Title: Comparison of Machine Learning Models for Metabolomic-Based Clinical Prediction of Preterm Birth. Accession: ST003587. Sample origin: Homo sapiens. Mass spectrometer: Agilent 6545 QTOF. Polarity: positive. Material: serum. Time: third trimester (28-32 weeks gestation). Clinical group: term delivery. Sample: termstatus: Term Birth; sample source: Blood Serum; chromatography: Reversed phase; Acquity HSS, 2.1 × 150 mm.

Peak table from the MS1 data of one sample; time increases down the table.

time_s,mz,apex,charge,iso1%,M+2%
352,469.192,6.5e2,-,-,-
352,203.110,6.5e2,-,-,-
352,237.061,5.4e2,-,-,-
352,375.234,3.0e3,1,16,-
352,205.083,2.7e3,-,-,-
352,203.065,1.3e3,-,-,-
352,533.186,6.4e2,-,-,-
352,581.349,2.2e3,1,29,-
353,329.193,1.9e3,1,16,-
353,237.109,1.5e3,-,-,-
353,336.087,5.7e2,-,-,-
353,241.104,2.3e3,-,-,-
353,283.151,2.0e3,-,-,-
353,196.131,8.8e2,-,-,-
354,172.028,2.6e3,-,-,-
354,274.658,1.6e3,2,36,-
354,357.157,5.4e2,-,-,-
354,274.142,1.3e3,-,-,-
354,173.054,7.5e2,-,-,-
354,465.246,7.3e2,-,-,-
354,417.178,6.2e2,-,-,-
354,253.104,5.4e2,-,-,-
354,179.599,1.9e3,2,20,-
354,290.044,1.0e3,-,-,-
354,129.091,9.5e2,-,-,-
354,404.195,8.9e2,-,-,-
354,125.096,7.0e2,-,-,-
354,105.051,6.4e2,-,-,-
355,251.125,1.9e3,-,-,-
355,136.056,1.1e3,-,-,-
355,181.122,5.7e2,-,-,-
355,285.066,5.2e2,-,-,-
355,156.138,1.0e3,-,-,-
355,156.068,9.5e2,-,-,-
356,207.099,3.5e3,-,-,-
356,355.126,1.4e3,1,21,-
356,229.141,1.5e3,-,-,-
356,179.105,1.7e3,-,-,-
356,273.167,1.5e3,-,-,-
357,279.156,2.6e3,-,-,-
357,233.078,3.8e3,1,13,-
357,625.375,1.5e3,1,30,-
357,374.213,1.0e3,-,-,-
358,223.094,9.4e2,-,-,-
358,551.302,5.4e2,-,-,-
358,223.130,2.3e3,-,-,-
359,152.016,1.1e3,-,-,-
359,195.099,1.0e3,-,-,-
359,287.182,1.3e3,-,-,-
359,333.144,2.5e3,1,18,-
359,209.078,1.4e3,-,-,-
360,144.138,2.3e3,-,-,-
360,346.196,6.7e2,-,-,-
360,224.127,5.2e2,-,-,-
361,295.151,2.1e3,-,-,-
362,288.216,9.3e2,-,-,-
362,669.401,8.3e2,-,-,-
362,233.115,8.0e2,-,-,-
362,280.018,8.5e2,-,-,-
362,149.023,1.8e3,-,-,-
362,239.029,6.1e2,-,-,-
363,181.122,7.7e2,-,-,-
364,142.122,6.3e2,-,-,-
364,128.564,5.4e2,-,-,-
365,177.148,1.6e3,-,-,-
365,309.130,1.0e3,-,-,-
365,101.095,5.4e2,-,-,-
365,229.143,1.6e3,-,-,-
365,261.107,1.5e3,-,-,-
366,368.208,9.6e2,-,-,-
366,108.051,5.3e2,-,-,-
366,236.126,1.0e3,-,-,-
366,317.192,7.3e2,-,-,-
366,257.117,5.0e2,-,-,-
366,222.045,7.2e2,-,-,-
366,319.115,6.8e2,-,-,-
367,251.125,2.6e3,-,-,-
367,253.105,5.9e2,-,-,-
367,246.023,5.2e2,-,-,-
367,239.162,1.8e3,-,-,-
367,244.026,6.2e2,-,-,-
367,239.089,3.7e3,1,11,-
368,283.151,3.3e3,-,-,-
368,253.141,2.8e3,1,13,-
368,271.151,1.7e3,-,-,-
368,178.086,1.2e3,-,-,-
368,255.120,1.1e3,-,-,-
369,390.221,7.5e2,-,-,-
370,202.099,1.3e3,-,-,-
370,225.110,7.2e2,-,-,-
370,277.104,6.7e2,-,-,-
370,182.118,5.9e2,-,-,-
371,412.234,5.0e2,-,-,-
371,125.096,7.9e2,-,-,-
372,211.094,8.8e2,-,-,-
372,132.004,1.5e3,-,-,-
372,303.120,1.4e3,-,-,-
372,347.159,5.6e2,-,-,-
372,325.226,7.1e2,-,-,-
373,277.141,1.9e3,1,19,-
373,209.114,2.1e3,-,-,-
374,238.108,6.1e2,-,-,-
374,477.265,5.5e2,-,-,-
374,233.115,3.7e3,1,13,-
374,209.078,1.1e3,-,-,-
374,325.161,7.9e2,-,-,-
374,236.128,2.0e3,-,-,-
374,361.218,6.0e2,-,-,-
375,357.187,2.8e3,1,16,-
375,302.232,1.9e3,1,18,-
375,241.140,1.3e3,-,-,-
375,595.365,3.1e3,1,30,-
376,239.162,2.5e3,-,-,-
376,231.099,1.2e3,-,-,-
376,305.135,9.5e2,-,-,-
376,237.109,2.1e3,-,-,-
376,180.048,8.0e2,-,-,-
377,225.146,8.7e2,-,-,-
377,521.291,6.4e2,-,-,-
377,183.149,5.6e2,-,-,-
377,197.078,1.9e3,-,-,-
377,285.130,1.0e3,-,-,-
377,229.143,9.5e2,-,-,-
378,264.157,1.3e3,-,-,-
378,275.125,6.9e2,-,-,-
378,639.391,2.2e3,1,30,-
378,249.109,1.5e3,-,-,-
379,289.102,1.0e3,-,-,-
379,255.120,7.8e2,-,-,-
379,227.127,1.4e3,-,-,-
379,105.033,8.1e2,-,-,-
379,242.175,7.7e2,-,-,-
380,326.982,5.8e2,-,-,-
380,261.110,2.8e3,1,12,-
380,223.093,1.3e3,-,-,-
380,323.146,7.8e2,-,-,-
380,103.955,5.1e2,-,-,-
380,235.130,2.6e3,-,-,-
381,363.215,7.7e2,-,-,-
381,565.318,5.8e2,-,-,-
382,683.417,1.2e3,-,-,-
382,353.203,9.8e2,2,34,-
383,279.156,2.6e3,1,19,-
383,252.156,1.0e3,-,-,-
383,299.145,7.9e2,-,-,-
383,235.094,2.3e3,-,-,-
383,90.008,6.9e2,-,-,-
384,190.086,5.6e2,-,-,-
384,222.146,2.2e3,-,-,-
384,265.141,1.3e3,-,-,-
384,157.077,1.3e3,-,-,-
384,357.187,3.5e3,1,14,-
384,375.216,1.3e3,2,34,-
384,197.115,9.1e2,-,-,-
384,727.443,6.9e2,-,-,-
385,242.115,5.0e2,-,-,-
385,155.038,5.6e2,-,-,-
385,255.193,1.9e3,-,-,-
385,351.177,6.6e2,-,-,-
385,212.037,6.5e2,-,-,-
386,252.123,2.9e3,-,-,-
386,337.161,1.5e3,1,22,-
386,229.039,5.3e2,-,-,-
386,202.082,5.1e2,-,-,-
386,265.104,8.4e2,-,-,-
386,122.096,3.2e3,-,-,-
386,121.088,7.7e2,-,-,-
387,397.229,1.1e3,2,40,-
387,105.033,5.3e2,-,-,-
387,243.157,1.7e3,-,-,-
387,329.156,8.3e2,-,-,-
388,195.099,3.0e3,1,12,-
388,279.120,7.9e2,-,-,-
388,250.141,5.6e2,-,-,-
388,433.276,1.6e3,-,-,-
389,311.182,7.8e2,-,-,-
389,246.243,2.4e3,1,18,-
389,241.177,7.7e2,-,-,-
389,241.104,7.4e2,-,-,-
389,107.086,5.3e2,-,-,-
390,191.104,3.7e3,1,12,-
390,419.243,9.1e2,2,49,-
391,214.143,9.8e2,-,-,-
391,339.177,5.7e2,-,-,-
391,238.178,1.4e3,-,-,-
391,302.031,1.3e3,-,-,-
392,267.156,9.8e2,-,-,-
392,304.028,7.0e2,-,-,-
392,314.232,5.8e2,-,-,-
392,477.302,2.4e3,-,-,-
392,403.229,5.6e2,-,-,-
393,287.182,6.0e2,-,-,-
393,291.120,5.7e2,-,-,-
393,193.120,1.9e3,-,-,-
393,219.174,5.5e2,-,-,-
393,432.256,1.4e3,-,-,-
393,81.520,8.0e2,-,-,-
393,441.255,6.8e2,-,-,-
394,219.099,9.0e2,-,-,-
394,478.305,5.6e2,-,-,-
